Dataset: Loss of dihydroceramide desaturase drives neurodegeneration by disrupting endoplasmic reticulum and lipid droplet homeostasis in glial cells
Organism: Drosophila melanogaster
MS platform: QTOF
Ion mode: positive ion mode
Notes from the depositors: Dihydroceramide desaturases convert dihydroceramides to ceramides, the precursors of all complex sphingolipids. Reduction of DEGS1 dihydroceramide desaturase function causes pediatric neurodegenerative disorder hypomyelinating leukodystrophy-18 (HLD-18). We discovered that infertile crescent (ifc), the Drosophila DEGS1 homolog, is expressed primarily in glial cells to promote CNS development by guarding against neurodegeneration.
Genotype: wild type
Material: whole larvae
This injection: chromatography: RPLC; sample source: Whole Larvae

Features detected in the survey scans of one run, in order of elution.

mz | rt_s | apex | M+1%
125.000 | 953 | 1.6e3 | -
1484.076 | 954 | 1.7e3 | -
1503.059 | 954 | 1.7e3 | -
1475.084 | 954 | 9.8e3 | 183
184.073 | 954 | 7.2e3 | -
751.529 | 954 | 4.2e3 | 93
1154.302 | 954 | 3.3e3 | -
1516.058 | 954 | 2.3e3 | -
385.754 | 954 | 2.3e3 | -
1117.301 | 954 | 2.2e3 | 138
1483.573 | 954 | 2.0e3 | -
1554.067 | 954 | 1.9e3 | -
1494.568 | 954 | 1.5e3 | -
1516.564 | 955 | 1.8e3 | -
1155.806 | 955 | 1.7e3 | -
1185.789 | 955 | 1.6e3 | -
1510.076 | 955 | 1.5e3 | -
1143.807 | 955 | 5.3e3 | 83
930.499 | 955 | 4.5e3 | 47
1149.288 | 955 | 2.1e3 | 129
1529.070 | 955 | 2.0e3 | -
785.520 | 955 | 1.9e3 | -
1520.073 | 955 | 1.7e3 | 143
1529.572 | 955 | 1.7e3 | -
1145.311 | 955 | 1.5e3 | -
1154.805 | 956 | 4.4e3 | 74
800.529 | 956 | 2.8e3 | 62
1555.069 | 956 | 2.6e3 | -
862.657 | 956 | 2.0e3 | -
1162.797 | 956 | 1.9e3 | 138
282.279 | 956 | 1.8e3 | -
1128.297 | 956 | 1.7e3 | 138
786.574 | 956 | 1.5e3 | -
1144.809 | 956 | 2.9e3 | -
816.505 | 956 | 2.5e3 | -
852.503 | 956 | 2.3e3 | -
1189.298 | 956 | 1.9e3 | -
1219.282 | 956 | 1.4e3 | 119
853.507 | 957 | 2.2e3 | -
952.480 | 957 | 2.8e3 | 52
815.498 | 957 | 1.5e3 | -
958.501 | 957 | 1.5e3 | 53
890.511 | 958 | 6.8e3 | -
796.583 | 958 | 4.1e3 | -
874.486 | 958 | 2.5e3 | 56
936.502 | 958 | 1.8e3 | 64
403.233 | 958 | 1.6e3 | -
942.525 | 958 | 1.6e3 | -
522.597 | 958 | 1.0e4 | 41
991.814 | 958 | 2.9e3 | 79
485.420 | 958 | 2.2e3 | -
1122.818 | 958 | 2.1e3 | 68
274.274 | 958 | 1.7e3 | -
136.112 | 958 | 1.6e3 | -
575.388 | 958 | 1.6e3 | -
1499.088 | 958 | 1.4e3 | 155
523.376 | 959 | 6.3e3 | 32
1133.317 | 959 | 6.2e3 | 130
257.211 | 959 | 5.6e3 | -
285.243 | 959 | 5.5e3 | 27
131.163 | 959 | 1.7e3 | -
859.529 | 959 | 2.9e3 | 59
139.123 | 959 | 2.0e3 | -
118.123 | 959 | 1.7e3 | -
841.515 | 959 | 1.7e3 | -
304.300 | 959 | 1.5e3 | -
1512.096 | 960 | 6.6e3 | 104
757.054 | 960 | 6.4e3 | 25
1512.596 | 960 | 2.4e3 | 280
1176.308 | 960 | 1.5e3 | 80
1146.325 | 960 | 8.5e3 | 131
1135.329 | 960 | 3.0e3 | 72
1169.823 | 960 | 1.7e3 | 96
881.505 | 960 | 1.4e3 | -
783.563 | 961 | 1.1e4 | -
854.574 | 961 | 3.4e3 | 55
837.548 | 961 | 4.9e3 | 65
826.543 | 962 | 2.3e3 | -
1525.106 | 962 | 2.3e3 | 192
1527.116 | 963 | 8.3e3 | 173
777.544 | 963 | 3.8e3 | 102
398.763 | 963 | 2.0e3 | -
1581.101 | 963 | 1.9e3 | -
1569.096 | 963 | 1.9e3 | 98
540.462 | 964 | 3.6e3 | 44
542.442 | 964 | 3.5e3 | 42
1572.607 | 964 | 2.7e3 | -
1156.324 | 964 | 2.4e3 | 117
1167.820 | 964 | 2.3e3 | 78
1535.604 | 964 | 2.0e3 | 62
1148.339 | 964 | 6.9e3 | 127
771.065 | 964 | 4.4e3 | -
722.560 | 964 | 3.5e3 | -
957.518 | 964 | 2.1e3 | -
1573.109 | 965 | 2.1e3 | -
1191.321 | 965 | 2.1e3 | -
1567.593 | 965 | 1.9e3 | 117
812.039 | 965 | 1.9e3 | -
1184.333 | 965 | 1.7e3 | -
1536.106 | 965 | 1.9e3 | -
1606.097 | 965 | 1.7e3 | -
1167.319 | 965 | 1.5e3 | -
728.522 | 966 | 8.2e3 | 43
664.492 | 966 | 3.4e3 | 48
803.549 | 966 | 1.8e3 | -
1573.609 | 966 | 1.6e3 | -
1193.827 | 966 | 4.2e3 | 79
1189.315 | 966 | 2.9e3 | 73
1202.322 | 966 | 2.1e3 | -
827.546 | 966 | 1.5e3 | -
457.462 | 966 | 1.5e3 | -
1182.830 | 967 | 4.8e3 | 96
1259.308 | 967 | 1.5e3 | -
842.521 | 967 | 2.7e3 | -
900.501 | 967 | 1.9e3 | -
1227.318 | 967 | 1.6e3 | 142
1581.604 | 967 | 1.6e3 | -
956.514 | 968 | 3.6e3 | -
978.496 | 968 | 2.1e3 | -
885.543 | 968 | 1.6e3 | -
789.040 | 968 | 1.4e3 | -
1182.329 | 968 | 3.8e3 | -
568.457 | 968 | 2.9e3 | -
658.524 | 968 | 2.3e3 | -
880.591 | 969 | 5.0e3 | 49
863.564 | 969 | 3.2e3 | -
1188.312 | 969 | 1.9e3 | 138
1201.819 | 969 | 1.9e3 | 86
1606.599 | 969 | 1.6e3 | 133
603.535 | 969 | 7.0e3 | -
879.523 | 969 | 2.3e3 | -
1258.806 | 969 | 1.5e3 | -
887.670 | 970 | 3.8e3 | -
1193.326 | 970 | 3.2e3 | -
131.163 | 970 | 1.7e3 | -
843.525 | 970 | 1.5e3 | -
1190.819 | 970 | 2.5e3 | -
1419.088 | 970 | 1.6e3 | 100
683.510 | 971 | 6.0e3 | -
763.583 | 971 | 4.8e3 | -
804.050 | 971 | 1.8e3 | -
718.538 | 971 | 1.4e3 | -
802.605 | 971 | 1.8e3 | 64
1190.317 | 972 | 2.5e3 | -
864.514 | 972 | 1.9e3 | -
1111.314 | 972 | 1.4e3 | -
838.513 | 972 | 5.8e3 | -
878.520 | 972 | 2.3e3 | -
1161.841 | 972 | 1.9e3 | -
764.550 | 972 | 1.7e3 | -
804.552 | 972 | 1.5e3 | -
865.528 | 973 | 7.6e3 | 51
888.674 | 973 | 2.5e3 | -
916.526 | 973 | 4.8e3 | 56
684.513 | 973 | 2.5e3 | -
1504.580 | 974 | 2.2e3 | 67
1505.095 | 974 | 1.9e3 | -
774.556 | 974 | 1.6e3 | 95
968.541 | 974 | 1.4e3 | -
1125.301 | 974 | 2.0e3 | 100
1470.049 | 975 | 4.0e3 | 93
1172.338 | 975 | 2.3e3 | 139
1492.035 | 975 | 2.2e3 | 90
131.112 | 975 | 1.6e3 | -
793.560 | 975 | 6.8e3 | 85
1448.067 | 975 | 6.2e3 | 80
1043.846 | 975 | 4.7e3 | 78
612.556 | 975 | 3.7e3 | 43
783.070 | 975 | 2.5e3 | -
545.418 | 975 | 2.2e3 | -
1564.124 | 975 | 1.4e3 | 109
511.436 | 976 | 6.0e3 | -
734.471 | 976 | 5.2e3 | 52
1138.307 | 976 | 1.7e3 | 110
609.593 | 976 | 1.7e3 | -
541.465 | 976 | 1.6e3 | -
1542.144 | 977 | 7.5e3 | 94
777.611 | 977 | 4.6e3 | 53
1185.346 | 977 | 1.7e3 | 167
1380.005 | 977 | 9.7e3 | 88
728.462 | 977 | 4.6e3 | 41
1401.987 | 977 | 4.1e3 | 76
512.438 | 977 | 2.3e3 | -
1518.049 | 977 | 1.7e3 | 108
791.627 | 978 | 9.8e3 | 50
1496.564 | 978 | 2.1e3 | 68
1151.314 | 978 | 2.0e3 | 143
653.572 | 978 | 1.6e3 | -
1507.557 | 978 | 1.5e3 | -
1162.810 | 978 | 1.5e3 | -
603.534 | 978 | 8.4e3 | 46
1496.064 | 978 | 7.3e3 | 106
863.563 | 978 | 4.0e3 | -
1478.046 | 979 | 3.2e3 | 70
864.552 | 979 | 2.0e3 | -
1530.142 | 979 | 1.7e3 | 115
793.631 | 979 | 1.5e3 | -
1573.124 | 979 | 1.5e3 | -
568.457 | 980 | 7.0e3 | 41
914.689 | 980 | 2.1e3 | -
